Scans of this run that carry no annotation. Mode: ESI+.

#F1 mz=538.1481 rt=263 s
+ (0-5%) | 147.0637
++ (5-20%) | 225.0417, 297.0870, 341.0120, 415.0444, 521.1467
+++ (20-50%) | 207.0330, 299.0623, 503.1041
++++ (50-100%) | 223.0649, 281.0492, 521.1154, 538.1478

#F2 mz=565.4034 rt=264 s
+ (0-5%) | 116.9678, 268.9489, 565.4031
++ (5-20%) | 310.9968, 329.0058
+++ (20-50%) | 195.0356
++++ (50-100%) | 371.0546

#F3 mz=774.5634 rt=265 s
+++ (20-50%) | 184.0737, 756.5546
++++ (50-100%) | 774.5598

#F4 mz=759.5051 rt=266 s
+ (0-5%) | 371.0527
++ (5-20%) | 177.1277, 184.0731, 429.3676, 742.4891
++++ (50-100%) | 219.1741, 759.5079

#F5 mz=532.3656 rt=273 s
++ (5-20%) | 116.9683, 195.0591, 196.0434, 399.1203, 417.2462, 532.3658
++++ (50-100%) | 195.0367

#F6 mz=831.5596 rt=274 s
+ (0-5%) | 185.0775, 557.2941, 572.2805, 595.3746, 619.0256, 625.3816, 637.3354, 637.4280, 639.4132, 740.5199, 771.2906, 771.4219, 772.5015, 813.3517
++ (5-20%) | 184.0734, 195.0352, 219.1728, 231.1764, 624.3911, 773.5500, 796.5364
++++ (50-100%) | 831.5626

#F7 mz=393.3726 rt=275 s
+ (0-5%) | 115.0972
++ (5-20%) | 57.0784, 67.0572, 71.0975, 81.0702, 115.0813, 150.0308, 167.0392, 195.0402, 267.2791, 376.2554
+++ (20-50%) | 149.0227
++++ (50-100%) | 109.1032, 393.3730

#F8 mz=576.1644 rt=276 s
+ (0-5%) | 299.0255
+++ (20-50%) | 463.0527, 576.1699
++++ (50-100%) | 479.0794, 520.1096

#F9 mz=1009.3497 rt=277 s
+ (0-5%) | 481.0782, 896.2434
+++ (20-50%) | 897.2315, 953.2957
++++ (50-100%) | 1009.3577

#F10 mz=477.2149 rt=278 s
++ (5-20%) | 147.1172, 159.0908, 205.0473, 215.1430, 223.0513, 305.0312
+++ (20-50%) | 271.2070, 279.1145, 361.0963
++++ (50-100%) | 335.1781, 417.1597

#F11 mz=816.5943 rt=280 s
++ (5-20%) | 116.9686, 196.0392
++++ (50-100%) | 195.0361

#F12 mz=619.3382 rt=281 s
+++ (20-50%) | 279.1364
++++ (50-100%) | 509.2003

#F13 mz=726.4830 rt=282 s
++ (5-20%) | 621.3165, 708.3796, 709.4489
++++ (50-100%) | 644.2957, 685.2294, 726.4852

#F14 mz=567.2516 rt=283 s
+ (0-5%) | 215.1415, 225.0573, 242.0694, 272.2097, 280.1183, 336.1756, 337.1808, 455.1376
++ (5-20%) | 223.0514, 224.0551, 279.1128, 281.1190, 453.1263, 454.1285, 455.1262
+++ (20-50%) | 510.1934, 511.1881
++++ (50-100%) | 567.2538

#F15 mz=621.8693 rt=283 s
+ (0-5%) | 241.0618, 297.1257
++ (5-20%) | 215.1430, 271.2057, 335.1767, 397.0599, 433.1530
+++ (20-50%) | 223.0516, 279.1142, 453.1225
++++ (50-100%) | 509.1855, 565.2476

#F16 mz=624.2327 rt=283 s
++ (5-20%) | 224.0565, 225.0570, 272.2098, 273.2125, 279.1141, 280.1183, 281.1222, 282.1246, 336.1779, 337.1860, 338.1860, 399.0658, 435.1563, 454.1250, 456.1320, 510.1892
+++ (20-50%) | 223.0518, 455.1249, 567.2521
++++ (50-100%) | 511.1908, 512.1928, 568.2563

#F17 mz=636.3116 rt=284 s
++ (5-20%) | 224.0733, 271.2018, 621.3145
+++ (20-50%) | 618.0129, 621.2642, 624.3156
++++ (50-100%) | 441.9932, 565.2498

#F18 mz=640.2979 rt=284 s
+ (0-5%) | 455.1273
++ (5-20%) | 510.1873, 566.2505, 567.2526, 622.3111
+++ (20-50%) | 511.1903
++++ (50-100%) | 623.3157

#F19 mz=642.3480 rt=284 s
+ (0-5%) | 223.0479, 224.0554, 455.1303, 457.1374, 510.2119, 623.3170
++ (5-20%) | 454.1263, 510.1945, 511.1884, 512.1948, 513.1990, 567.2531, 568.2526, 569.2570, 624.3185, 642.3505
++++ (50-100%) | 625.3220

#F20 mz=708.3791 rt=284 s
+ (0-5%) | 70.0740, 87.0570, 184.0758, 271.2076, 449.1314, 509.1867, 565.2470, 622.2888
++ (5-20%) | 88.0779, 621.3058
++++ (50-100%) | 708.3716

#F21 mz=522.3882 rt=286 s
+ (0-5%) | 203.1091, 427.3615, 445.1154, 445.3620
++ (5-20%) | 368.3901, 448.3470, 487.3805, 504.3783
+++ (20-50%) | 350.3792
++++ (50-100%) | 522.3918

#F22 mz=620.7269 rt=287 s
+ (0-5%) | 215.1427, 433.1551
++ (5-20%) | 223.0538, 271.2065, 279.1147, 397.0576, 423.4044
+++ (20-50%) | 335.1774, 453.1211
++++ (50-100%) | 509.1845, 565.2496

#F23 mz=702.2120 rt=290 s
+ (0-5%) | 315.0956, 389.1158, 463.1292, 519.1361, 651.1392, 685.1902
++ (5-20%) | 207.0319, 223.0626, 266.9992, 281.0515, 297.0811, 667.1715
+++ (20-50%) | 341.0188, 429.0885, 445.1241
++++ (50-100%) | 355.0703, 371.1018, 702.2137

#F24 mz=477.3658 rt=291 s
+ (0-5%) | 57.0733, 116.9660, 335.1766, 460.2842
++ (5-20%) | 59.0740, 195.0364, 417.1632, 417.3657, 445.3571, 449.3649
+++ (20-50%) | 59.0634
++++ (50-100%) | 477.3697

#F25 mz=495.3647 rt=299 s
+ (0-5%) | 141.0563
++ (5-20%) | 153.0554, 153.0711, 259.0612, 375.0023, 435.3358
+++ (20-50%) | 125.0621
++++ (50-100%) | 419.3498, 495.3663

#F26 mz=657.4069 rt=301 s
++ (5-20%) | 597.4252
+++ (20-50%) | 616.1738, 657.4080
++++ (50-100%) | 195.0354

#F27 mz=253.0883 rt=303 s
++ (5-20%) | 134.9774, 253.0903
+++ (20-50%) | 59.0642
++++ (50-100%) | 116.9688, 195.0368

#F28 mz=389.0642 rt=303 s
+ (0-5%) | 134.9786
++ (5-20%) | 371.0535, 389.0631
+++ (20-50%) | 116.9687
++++ (50-100%) | 195.0360

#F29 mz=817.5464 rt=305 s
+ (0-5%) | 346.1762, 364.1820, 470.2249, 757.5146, 757.5397, 799.5563
++ (5-20%) | 163.1132, 184.0746, 219.1747, 470.2421, 503.2878, 526.2938, 697.5199, 713.5184, 744.4467, 800.5270
+++ (20-50%) | 514.4574, 576.2621, 632.3350, 638.4507
++++ (50-100%) | 688.3973, 817.5532

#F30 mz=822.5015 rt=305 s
+ (0-5%) | 604.3317, 763.4828, 804.5090, 804.5691
++ (5-20%) | 626.3033, 639.4869, 763.5031
+++ (20-50%) | 184.0713
++++ (50-100%) | 822.5030

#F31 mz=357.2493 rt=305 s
++ (5-20%) | 118.9233, 136.9327, 239.1430, 264.2733, 278.1653
+++ (20-50%) | 162.9460
++++ (50-100%) | 348.2442, 357.2504

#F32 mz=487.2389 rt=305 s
+ (0-5%) | 147.1162, 229.0071, 232.9848
++ (5-20%) | 147.0221, 210.9915, 427.0093, 427.0274
+++ (20-50%) | 361.0963, 487.2451
++++ (50-100%) | 417.1577

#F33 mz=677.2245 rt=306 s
+ (0-5%) | 658.5323
++ (5-20%) | 124.9993, 617.1801
+++ (20-50%) | 185.0763
++++ (50-100%) | 184.0734

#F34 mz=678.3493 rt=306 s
+ (0-5%) | 125.0107
++ (5-20%) | 618.1721, 678.3502
+++ (20-50%) | 185.0768, 186.0763
++++ (50-100%) | 184.0739

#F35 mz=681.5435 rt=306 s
+ (0-5%) | 215.1470, 331.1329, 335.1687, 377.0879, 433.1552, 468.4652, 565.2369, 565.2521, 621.3560, 639.3471
++ (5-20%) | 498.4868, 509.1839, 639.3218
+++ (20-50%) | 621.3125, 622.4791
++++ (50-100%) | 681.5490

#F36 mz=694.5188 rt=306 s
+ (0-5%) | 86.1066, 184.0712, 236.2390, 253.2513, 280.2588, 346.0103, 448.7772, 610.3947, 628.4060, 654.4164, 654.4517
++ (5-20%) | 474.4642, 492.4750, 579.5361, 664.9773
++++ (50-100%) | 694.5159

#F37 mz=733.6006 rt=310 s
++++ (50-100%) | 184.0735, 675.5428

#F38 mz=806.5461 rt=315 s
+ (0-5%) | 222.0904, 354.1313, 478.3291, 537.3434, 541.4840, 550.3590, 569.3353, 578.4048, 606.4201, 606.4496, 621.4394, 661.4674, 664.4666, 665.4694, 665.5247, 693.4485, 747.5010, 748.5447
++ (5-20%) | 184.0733, 650.4387, 724.5452
++++ (50-100%) | 806.5565

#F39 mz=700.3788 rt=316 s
++++ (50-100%) | 184.0738

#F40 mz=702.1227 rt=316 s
++ (5-20%) | 125.0009
++++ (50-100%) | 184.0739

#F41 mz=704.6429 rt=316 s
+ (0-5%) | 686.5563, 702.3546
++ (5-20%) | 187.0807
+++ (20-50%) | 185.0766, 186.0776
++++ (50-100%) | 184.0734

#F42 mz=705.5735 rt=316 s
+ (0-5%) | 86.0969, 127.0000, 187.0812, 219.1757, 632.3260
++ (5-20%) | 185.0771, 186.0783
+++ (20-50%) | 184.0730
++++ (50-100%) | 705.5693

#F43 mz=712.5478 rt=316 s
+ (0-5%) | 500.5051, 518.4772
++ (5-20%) | 184.0714, 500.4877, 518.4915, 518.5151, 664.4649, 683.0060, 701.5665
++++ (50-100%) | 712.5386

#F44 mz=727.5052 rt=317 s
+ (0-5%) | 185.0720, 667.4882
++ (5-20%) | 184.0738, 500.4908, 544.4863, 723.5336
++++ (50-100%) | 540.4727, 664.4677

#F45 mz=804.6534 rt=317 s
+ (0-5%) | 104.1076, 185.0753, 186.0747, 444.2072, 621.4928, 707.5313, 720.5457, 723.5450, 745.4694, 745.4924, 799.5085, 799.5511
++ (5-20%) | 184.0723, 429.3777, 786.5880
++++ (50-100%) | 804.6599

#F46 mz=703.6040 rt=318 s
++ (5-20%) | 186.0783
+++ (20-50%) | 185.0769
++++ (50-100%) | 184.0738

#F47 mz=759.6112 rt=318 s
+ (0-5%) | 759.6182
+++ (20-50%) | 184.0733
++++ (50-100%) | 701.5589

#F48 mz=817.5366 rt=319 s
+ (0-5%) | 179.1064, 196.0433, 346.1753, 500.4699, 518.4958, 576.2756, 623.3528, 690.9908, 757.4896, 772.5197, 772.5464, 800.5343
++ (5-20%) | 195.0366, 217.1588, 564.3426, 632.3293, 688.3982, 744.4570, 782.5114
+++ (20-50%) | 219.1749, 720.5339
++++ (50-100%) | 817.5460

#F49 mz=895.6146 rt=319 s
+++ (20-50%) | 184.0734
++++ (50-100%) | 701.5599

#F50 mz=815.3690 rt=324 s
+ (0-5%) | 324.9085, 427.0444
++ (5-20%) | 116.9682, 362.1773, 621.3374, 785.0264, 797.1002
+++ (20-50%) | 184.0750, 427.0114, 603.0297, 621.0445, 797.0556
++++ (50-100%) | 195.0357, 815.3730

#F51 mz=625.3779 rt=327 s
++ (5-20%) | 116.9688, 147.1197, 237.0802
+++ (20-50%) | 195.0538
++++ (50-100%) | 195.0351, 339.2906, 625.3727

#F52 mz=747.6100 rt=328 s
+++ (20-50%) | 184.0720, 747.5994
++++ (50-100%) | 689.5573

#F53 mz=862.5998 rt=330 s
+ (0-5%) | 802.0057, 844.6057
++ (5-20%) | 184.0724, 602.5217
+++ (20-50%) | 862.6118
++++ (50-100%) | 804.5535

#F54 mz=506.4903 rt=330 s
++ (5-20%) | 59.0642, 268.2693, 488.4806, 506.4848
++++ (50-100%) | 250.2518

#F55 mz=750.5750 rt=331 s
++ (5-20%) | 184.0728, 566.4919, 690.4871, 748.2048
++++ (50-100%) | 567.4939, 691.4876

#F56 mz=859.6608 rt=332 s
+ (0-5%) | 59.0656, 86.0976, 179.1067, 652.4661, 752.5249, 777.5787, 799.4432, 799.5031, 799.5469, 800.5245, 801.5895, 801.6205, 829.5314, 856.8093, 856.8465
++ (5-20%) | 184.0732, 777.5197, 829.5775
++++ (50-100%) | 859.6635

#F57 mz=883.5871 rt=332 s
++ (5-20%) | 823.5546, 853.4722
+++ (20-50%) | 184.0739
++++ (50-100%) | 689.5602, 883.5773

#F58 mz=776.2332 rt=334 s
+ (0-5%) | 184.0744, 207.0345, 223.0635, 369.9342, 371.1353, 415.0332, 593.4489, 717.4616, 749.5603
++ (5-20%) | 266.9975, 281.0507, 297.0833, 341.0194, 389.1093, 503.1104, 519.1376, 741.1954
+++ (20-50%) | 355.0703, 371.1008, 429.0876, 445.1214
++++ (50-100%) | 776.2322

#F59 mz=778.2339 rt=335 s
+ (0-5%) | 223.0628, 299.0755, 342.0192, 343.0126, 505.0999
++ (5-20%) | 184.0759, 281.0529, 283.0526, 341.0175, 355.0700, 356.0731, 371.1043, 372.1030, 373.1003, 429.0891, 431.0920, 445.1158, 446.1257, 447.1183, 743.1929
+++ (20-50%) | 357.0708
++++ (50-100%) | 778.2335

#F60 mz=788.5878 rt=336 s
++ (5-20%) | 594.4851
+++ (20-50%) | 184.0733
++++ (50-100%) | 730.5348

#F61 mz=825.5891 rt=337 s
+ (0-5%) | 185.0761, 203.1416, 468.2256, 470.2282, 642.5824, 766.5697, 806.5056, 807.4512, 822.8704
++ (5-20%) | 184.0728, 219.1744, 642.5277, 766.5187
++++ (50-100%) | 825.5803

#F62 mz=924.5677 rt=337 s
++ (5-20%) | 184.0737
+++ (20-50%) | 924.5691
++++ (50-100%) | 730.5365

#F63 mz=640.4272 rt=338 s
++ (5-20%) | 116.9679, 429.3726, 623.3146, 623.4042
+++ (20-50%) | 165.0901, 640.4268
++++ (50-100%) | 195.0358

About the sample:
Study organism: Homo sapiens/Rattus norvegicus
Sample: method: QTOF positive mode
Title: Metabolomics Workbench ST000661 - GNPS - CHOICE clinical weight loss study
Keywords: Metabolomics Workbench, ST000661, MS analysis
